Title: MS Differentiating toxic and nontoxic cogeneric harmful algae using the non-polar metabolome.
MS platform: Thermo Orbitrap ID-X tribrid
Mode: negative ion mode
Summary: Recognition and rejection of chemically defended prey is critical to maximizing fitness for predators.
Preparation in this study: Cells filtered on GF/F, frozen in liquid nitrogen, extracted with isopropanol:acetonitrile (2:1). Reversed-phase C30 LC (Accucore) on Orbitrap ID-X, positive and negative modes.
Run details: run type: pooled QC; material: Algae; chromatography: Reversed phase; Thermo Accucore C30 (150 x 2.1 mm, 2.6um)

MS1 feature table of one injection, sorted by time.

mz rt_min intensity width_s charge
989.549 2.30 5.8e5 6 1
835.441 2.30 3.2e5 4 1
1103.542 2.30 1.8e5 4 -
487.021 2.30 1.3e5 3 -
596.380 2.30 1.3e5 3 -
712.509 2.30 1.2e5 5 -
741.354 2.31 7.6e5 3 1
343.285 2.31 4.0e5 5 -
816.527 2.31 3.3e5 4 1
471.333 2.31 3.1e5 4 -
409.263 2.31 2.9e5 3 -
907.510 2.31 2.8e5 14 1
761.461 2.31 2.7e5 3 1
799.464 2.31 2.5e5 7 1
729.491 2.31 2.4e5 3 -
759.425 2.31 2.2e5 3 -
449.312 2.31 2.0e5 3 -
593.346 2.31 1.8e5 2 -
542.416 2.31 1.6e5 10 -
1119.181 2.31 1.6e5 3 -
897.445 2.31 1.5e5 3 -
365.248 2.31 7.3e5 3 -
447.297 2.31 5.3e5 3 1
449.364 2.31 4.4e5 4 1
437.258 2.31 3.6e5 2 -
1025.489 2.31 2.9e5 8 -
379.234 2.31 1.8e5 3 -
887.482 2.31 1.7e5 12 -
502.376 2.31 1.7e5 4 -
657.336 2.31 1.6e5 3 -
1722.003 2.31 1.5e5 4 1
677.500 2.31 1.5e5 2 -
899.460 2.31 1.5e5 2 -
779.438 2.31 1.2e5 7 -
707.420 2.32 5.9e5 3 -
231.932 2.32 5.6e5 4 -
591.357 2.32 5.2e5 3 1
1454.923 2.32 4.2e5 3 1
655.338 2.32 4.1e5 3 -
643.421 2.32 3.7e5 4 -
